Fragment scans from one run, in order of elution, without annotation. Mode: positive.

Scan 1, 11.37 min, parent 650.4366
| m/z | rel. int. |
|---|---|
| 115.0849 | 112 |
| 136.0730 | 103 |
| 145.0617 | 96 |
| 158.9659 | 185 |
| 164.9199 | 116 |
| 172.0023 | 94 |
| 199.1383 | 116 |
| 205.0797 | 96 |
| 205.1709 | 103 |
| 221.1550 | 94 |
| 236.1516 | 120 |
| 253.1579 | 103 |
| 263.2146 | 96 |
| 279.1537 | 118 |
| 283.3189 | 89 |
| 294.2900 | 91 |
| 349.1595 | 103 |
| 354.2728 | 98 |
| 396.2112 | 145 |
| 401.3309 | 107 |
| 411.1776 | 94 |
| 438.2288 | 138 |
| 439.2383 | 91 |
| 496.4219 | 91 |
| 501.2981 | 109 |
| 520.7369 | 112 |
| 523.3834 | 107 |
| 607.4118 | 96 |
| 614.4312 | 109 |
| 619.5724 | 116 |
| 630.4391 | 129 |
| 647.4183 | 207 |
| 647.4737 | 219 |
| 648.3679 | 123 |
| 648.4240 | 999 |
| 650.4376 | 905 |

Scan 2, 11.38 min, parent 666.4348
| m/z | rel. int. |
|---|---|
| 109.1055 | 74 |
| 137.1173 | 90 |
| 142.9386 | 78 |
| 158.9644 | 108 |
| 221.1046 | 85 |
| 226.9520 | 70 |
| 263.1145 | 70 |
| 309.2758 | 79 |
| 311.2859 | 128 |
| 346.1909 | 81 |
| 364.2082 | 70 |
| 389.2590 | 70 |
| 393.2101 | 69 |
| 396.2126 | 160 |
| 421.2312 | 69 |
| 426.2127 | 72 |
| 430.9179 | 72 |
| 434.2041 | 74 |
| 439.2462 | 88 |
| 441.2241 | 99 |
| 570.4785 | 78 |
| 596.9023 | 78 |
| 598.1283 | 74 |
| 605.4085 | 78 |
| 634.5278 | 81 |
| 649.4484 | 94 |
| 662.4310 | 173 |
| 662.7378 | 72 |
| 662.7737 | 69 |
| 663.4437 | 427 |
| 663.5325 | 94 |
| 663.5886 | 72 |
| 664.3578 | 78 |
| 664.4537 | 999 |
| 664.5950 | 76 |
| 666.4440 | 343 |

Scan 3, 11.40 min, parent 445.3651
| m/z | rel. int. |
|---|---|
| 226.9522 | 75 |
| 244.9237 | 73 |
| 254.1980 | 71 |
| 311.2888 | 145 |
| 313.1984 | 97 |
| 324.2693 | 86 |
| 348.3683 | 69 |
| 349.2715 | 75 |
| 375.1290 | 111 |
| 442.3076 | 73 |
| 443.2001 | 78 |
| 443.2336 | 67 |
| 443.2629 | 122 |
| 443.3004 | 225 |
| 443.3465 | 197 |
| 445.3661 | 999 |

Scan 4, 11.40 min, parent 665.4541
| m/z | rel. int. |
|---|---|
| 158.9695 | 150 |
| 175.1120 | 165 |
| 218.9028 | 147 |
| 226.9514 | 282 |
| 263.0664 | 159 |
| 274.2249 | 165 |
| 285.9887 | 123 |
| 303.1959 | 126 |
| 309.2801 | 193 |
| 311.2928 | 129 |
| 312.2965 | 132 |
| 317.2091 | 126 |
| 371.1846 | 172 |
| 384.3907 | 129 |
| 393.2141 | 245 |
| 394.1965 | 205 |
| 396.2160 | 282 |
| 434.8810 | 150 |
| 436.2142 | 138 |
| 438.2293 | 187 |
| 531.0335 | 129 |
| 544.4770 | 132 |
| 545.4944 | 129 |
| 579.3979 | 138 |
| 583.5395 | 132 |
| 599.3952 | 147 |
| 604.3803 | 132 |
| 624.3976 | 135 |
| 628.4173 | 126 |
| 650.4742 | 132 |
| 661.4293 | 386 |
| 662.4327 | 999 |
| 662.7508 | 165 |
| 663.4441 | 573 |
| 663.7711 | 184 |
| 665.4577 | 849 |

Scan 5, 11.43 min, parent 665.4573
| m/z | rel. int. |
|---|---|
| 142.9384 | 202 |
| 176.1400 | 120 |
| 221.0450 | 107 |
| 226.9502 | 132 |
| 249.1614 | 117 |
| 249.2050 | 137 |
| 250.2526 | 117 |
| 260.0851 | 115 |
| 271.1644 | 122 |
| 283.2502 | 130 |
| 311.2352 | 105 |
| 311.2964 | 115 |
| 311.3230 | 122 |
| 368.9247 | 112 |
| 381.1573 | 110 |
| 389.2072 | 115 |
| 396.2194 | 130 |
| 420.2206 | 179 |
| 436.2101 | 107 |
| 438.2239 | 346 |
| 496.3012 | 110 |
| 497.3259 | 105 |
| 533.2446 | 107 |
| 562.6518 | 112 |
| 582.2836 | 107 |
| 586.4817 | 110 |
| 587.3900 | 102 |
| 608.2644 | 137 |
| 623.4810 | 150 |
| 657.8323 | 150 |
| 661.4232 | 393 |
| 662.4329 | 725 |
| 663.3318 | 112 |
| 663.4408 | 585 |
| 663.7537 | 127 |
| 665.4552 | 999 |

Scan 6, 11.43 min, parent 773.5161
| m/z | rel. int. |
|---|---|
| 157.0968 | 70 |
| 192.1235 | 74 |
| 195.0003 | 84 |
| 208.1028 | 79 |
| 218.1637 | 69 |
| 251.1791 | 74 |
| 257.1917 | 75 |
| 273.2396 | 70 |
| 282.2475 | 77 |
| 296.9482 | 69 |
| 306.2033 | 67 |
| 313.2784 | 129 |
| 315.7313 | 67 |
| 355.2843 | 70 |
| 425.3947 | 69 |
| 430.9216 | 79 |
| 465.3775 | 69 |
| 494.5664 | 226 |
| 495.5655 | 157 |
| 497.3136 | 358 |
| 498.3149 | 75 |
| 502.5143 | 67 |
| 514.4001 | 89 |
| 517.2737 | 192 |
| 565.3553 | 69 |
| 603.2878 | 75 |
| 637.4376 | 85 |
| 662.4650 | 69 |
| 688.5192 | 114 |
| 709.5006 | 69 |
| 730.2770 | 69 |
| 736.2859 | 77 |
| 770.4569 | 191 |
| 771.4810 | 223 |
| 771.5702 | 204 |
| 773.5197 | 999 |

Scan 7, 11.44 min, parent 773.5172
| m/z | rel. int. |
|---|---|
| 108.0827 | 64 |
| 135.0946 | 32 |
| 142.9364 | 33 |
| 158.9625 | 41 |
| 161.1307 | 37 |
| 175.0322 | 31 |
| 226.9550 | 35 |
| 313.2686 | 46 |
| 341.2713 | 31 |
| 352.2741 | 35 |
| 362.9288 | 67 |
| 473.3402 | 37 |
| 489.3356 | 63 |
| 497.3068 | 190 |
| 498.3044 | 62 |
| 498.9022 | 72 |
| 517.2764 | 75 |
| 518.2823 | 63 |
| 542.4099 | 32 |
| 566.8904 | 42 |
| 589.5327 | 34 |
| 596.5115 | 37 |
| 637.4201 | 46 |
| 642.4055 | 53 |
| 687.5370 | 42 |
| 702.8603 | 31 |
| 704.4261 | 57 |
| 705.4270 | 33 |
| 706.4553 | 46 |
| 738.4789 | 33 |
| 769.4541 | 61 |
| 770.4515 | 78 |
| 771.4828 | 191 |
| 771.5855 | 203 |
| 773.5147 | 999 |

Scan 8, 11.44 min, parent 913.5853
| m/z | rel. int. |
|---|---|
| 219.2287 | 70 |
| 337.1112 | 74 |
| 362.9320 | 92 |
| 377.2271 | 65 |
| 493.2505 | 65 |
| 494.5613 | 177 |
| 495.5619 | 146 |
| 513.2371 | 77 |
| 520.3900 | 68 |
| 537.2241 | 191 |
| 538.2248 | 90 |
| 555.2487 | 82 |
| 556.2418 | 107 |
| 563.4632 | 71 |
| 565.2456 | 93 |
| 581.2168 | 107 |
| 582.2163 | 67 |
| 587.2690 | 71 |
| 589.2959 | 72 |
| 613.2361 | 100 |
| 614.2267 | 78 |
| 631.2499 | 93 |
| 632.2504 | 134 |
| 642.4160 | 71 |
| 657.3549 | 103 |
| 659.3551 | 309 |
| 660.3707 | 150 |
| 774.5189 | 174 |
| 885.7629 | 72 |
| 909.5470 | 230 |
| 910.5525 | 178 |
| 910.6196 | 71 |
| 911.1747 | 86 |
| 911.5762 | 167 |
| 911.8477 | 88 |
| 913.5868 | 999 |

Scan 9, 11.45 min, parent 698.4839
| m/z | rel. int. |
|---|---|
| 178.0148 | 64 |
| 180.1133 | 74 |
| 218.1222 | 67 |
| 226.1154 | 52 |
| 226.9496 | 130 |
| 263.1298 | 71 |
| 264.2607 | 67 |
| 291.1891 | 67 |
| 362.9234 | 54 |
| 414.2268 | 55 |
| 430.3298 | 49 |
| 430.9167 | 66 |
| 437.3268 | 54 |
| 498.2799 | 53 |
| 498.8961 | 59 |
| 501.3187 | 57 |
| 551.4038 | 50 |
| 564.6165 | 50 |
| 566.8807 | 93 |
| 569.4123 | 50 |
| 577.4759 | 57 |
| 583.4310 | 49 |
| 634.4354 | 50 |
| 636.4722 | 59 |
| 660.4407 | 81 |
| 667.4638 | 149 |
| 668.4496 | 49 |
| 669.4627 | 98 |
| 670.4790 | 55 |
| 692.0616 | 53 |
| 694.4930 | 52 |
| 696.0030 | 55 |
| 696.6613 | 64 |
| 698.4849 | 999 |

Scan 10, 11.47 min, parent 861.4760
| m/z | rel. int. |
|---|---|
| 164.9220 | 96 |
| 226.2593 | 76 |
| 226.9753 | 84 |
| 236.1297 | 74 |
| 253.0752 | 81 |
| 310.1651 | 88 |
| 345.2021 | 76 |
| 399.2436 | 79 |
| 449.2849 | 122 |
| 463.3082 | 84 |
| 477.3021 | 107 |
| 491.3174 | 77 |
| 492.3541 | 90 |
| 502.3669 | 83 |
| 508.3844 | 77 |
| 573.3852 | 81 |
| 583.2460 | 246 |
| 605.2349 | 162 |
| 646.5087 | 117 |
| 660.4247 | 222 |
| 661.4258 | 90 |
| 662.4385 | 81 |
| 730.4243 | 102 |
| 757.5897 | 291 |
| 757.6694 | 88 |
| 758.5964 | 190 |
| 778.5042 | 79 |
| 782.5159 | 90 |
| 787.5593 | 96 |
| 795.5017 | 79 |
| 796.5155 | 83 |
| 797.4778 | 88 |
| 859.5161 | 127 |
| 859.5742 | 88 |
| 859.7004 | 536 |
| 861.4768 | 999 |

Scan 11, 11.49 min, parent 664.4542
| m/z | rel. int. |
|---|---|
| 136.1236 | 19 |
| 158.9650 | 20 |
| 226.9493 | 41 |
| 261.0839 | 17 |
| 272.1975 | 17 |
| 341.1833 | 17 |
| 362.9212 | 44 |
| 381.1958 | 19 |
| 383.1878 | 21 |
| 388.8600 | 17 |
| 389.1930 | 26 |
| 396.2140 | 51 |
| 396.2546 | 18 |
| 397.2193 | 32 |
| 407.2240 | 17 |
| 420.2166 | 26 |
| 421.2233 | 17 |
| 422.2246 | 22 |
| 430.9217 | 17 |
| 431.2140 | 17 |
| 438.2222 | 37 |
| 469.3223 | 22 |
| 479.2430 | 21 |
| 500.3525 | 21 |
| 574.3479 | 20 |
| 584.8936 | 19 |
| 585.7747 | 17 |
| 587.4990 | 25 |
| 626.4854 | 25 |
| 631.9918 | 17 |
| 660.4297 | 51 |
| 660.5020 | 24 |
| 661.4276 | 152 |
| 661.6747 | 18 |
| 662.4385 | 199 |
| 664.4534 | 999 |

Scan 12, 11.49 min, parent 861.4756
| m/z | rel. int. |
|---|---|
| 181.0575 | 66 |
| 265.1450 | 101 |
| 270.9821 | 69 |
| 309.2508 | 66 |
| 341.1980 | 69 |
| 379.2787 | 76 |
| 385.3530 | 76 |
| 441.2914 | 88 |
| 496.5823 | 66 |
| 502.3488 | 101 |
| 519.3557 | 94 |
| 569.3414 | 76 |
| 581.3709 | 66 |
| 583.2550 | 216 |
| 584.2491 | 121 |
| 604.2261 | 66 |
| 605.2434 | 121 |
| 607.2629 | 69 |
| 642.4243 | 89 |
| 660.4214 | 149 |
| 662.4286 | 70 |
| 664.4453 | 99 |
| 728.7712 | 67 |
| 757.5947 | 110 |
| 758.4828 | 80 |
| 758.5939 | 180 |
| 759.5977 | 95 |
| 795.4984 | 162 |
| 813.3632 | 85 |
| 857.6249 | 76 |
| 857.6741 | 143 |
| 859.4540 | 76 |
| 859.5219 | 116 |
| 859.5795 | 73 |
| 859.7016 | 288 |
| 861.4773 | 999 |

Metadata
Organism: Cyanobacteria
MS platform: maXis
Preparation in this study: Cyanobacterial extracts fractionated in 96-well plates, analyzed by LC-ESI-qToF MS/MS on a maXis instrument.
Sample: method: LC-ESI-qToF MS/MS, maXis
Project: Cyanobacteria
